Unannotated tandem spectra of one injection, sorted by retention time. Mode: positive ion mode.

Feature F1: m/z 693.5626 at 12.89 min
Dominant, above 70% of base peak at m/z 693.5599.
Minor, 10-30% at m/z 135.0057.
Trace, below 10% at m/z 158.9687; 353.2662; 355.0787; 290.1197; 354.2903; 422.2568; 285.1418; 294.9587; 148.9911.

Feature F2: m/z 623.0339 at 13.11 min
Dominant, above 70% of base peak at m/z 623.0365; 540.0066.
Major, 30-70% at m/z 216.9234; 477.9819.
Minor, 10-30% at m/z 455.9808; 558.0105; 204.9250; 232.9911; 540.9988.

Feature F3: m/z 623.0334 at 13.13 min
Dominant, above 70% of base peak at m/z 540.0014; 623.0424.
Major, 30-70% at m/z 477.9783; 478.0002.
Minor, 10-30% at m/z 413.9834; 226.9500; 558.0172; 170.0292; 353.9615; 477.9350; 559.0284; 245.9468; 371.9657; 393.9669; 293.0455; 287.9482; 373.9612; 125.9887; 216.9224; 289.9619.

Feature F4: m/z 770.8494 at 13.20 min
Dominant, above 70% of base peak at m/z 226.9517.
Minor, 10-30% at m/z 362.9265; 430.9095; 158.9687.
Trace, below 10% at m/z 294.9415; 200.9536; 195.0023; 431.9267; 335.2081.

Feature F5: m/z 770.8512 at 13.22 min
Dominant, above 70% of base peak at m/z 226.9510.
Minor, 10-30% at m/z 362.9286; 430.9129.
Trace, below 10% at m/z 158.9637; 294.9394; 227.9501; 498.8944; 363.9320; 364.9335; 566.8864.

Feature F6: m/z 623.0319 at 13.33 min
Dominant, above 70% of base peak at m/z 623.0294; 540.0076.
Major, 30-70% at m/z 477.9909.
Minor, 10-30% at m/z 393.9694; 455.9918; 558.0127; 415.9748; 351.9593; 475.9939.
Trace, below 10% at m/z 413.9745; 289.9445; 246.9202; 541.0085; 331.9516; 311.9528; 353.9521; 395.9644; 478.9848; 245.9365; 291.9357; 290.9263; 349.9702; 391.9765; 270.0034; 457.9721; 414.9652; 269.9364; 195.0784.

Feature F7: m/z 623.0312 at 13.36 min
Dominant, above 70% of base peak at m/z 623.0312; 540.0067.
Major, 30-70% at m/z 477.9925; 558.0177.
Minor, 10-30% at m/z 475.9982; 393.9712; 455.9922; 413.9771; 289.9437.
Trace, below 10% at m/z 415.9757; 331.9513; 541.0206; 353.9607; 416.9660; 457.9806; 290.9260; 351.9613; 373.9702; 274.9338; 354.9419; 287.9481; 414.9693; 269.9339; 391.9727; 395.9653; 311.9454; 332.9451; 291.9416.

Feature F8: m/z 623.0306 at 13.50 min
Dominant, above 70% of base peak at m/z 540.0062; 623.0323.
Major, 30-70% at m/z 477.9908; 558.0181.
Minor, 10-30% at m/z 393.9719; 475.9923; 455.9892; 413.9768; 415.9730; 541.0093; 331.9522.
Trace, below 10% at m/z 351.9630; 478.9895; 353.9588; 457.9832; 373.9654; 125.9900; 559.0189; 395.9654; 289.9448; 269.9351.

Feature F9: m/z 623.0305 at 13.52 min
Dominant, above 70% of base peak at m/z 540.0062; 623.0320.
Major, 30-70% at m/z 477.9897.
Minor, 10-30% at m/z 558.0169; 475.9939; 393.9698; 455.9886; 413.9764; 541.0095; 415.9713.
Trace, below 10% at m/z 331.9525; 351.9601; 287.9467; 289.9444; 457.9872; 395.9663; 373.9609; 269.9355; 559.0235; 353.9565; 329.9572.

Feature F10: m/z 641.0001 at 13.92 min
Dominant, above 70% of base peak at m/z 602.0220.
Major, 30-70% at m/z 641.0071.
Minor, 10-30% at m/z 475.0555; 136.0566; 536.8080.

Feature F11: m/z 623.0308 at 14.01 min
Dominant, above 70% of base peak at m/z 623.0309; 540.0054.
Major, 30-70% at m/z 477.9888; 558.0161.
Minor, 10-30% at m/z 475.9944; 393.9689; 455.9864; 415.9709; 413.9763.
Trace, below 10% at m/z 331.9540; 541.0068; 351.9606; 289.9421; 457.9794; 373.9648; 290.9268; 478.9854; 559.0206; 416.9622.

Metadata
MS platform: maXis
Setting: bioreactor
Time: 6 h
Study: Bile Acid Bioreactor Samples
Tags: Bile Acids
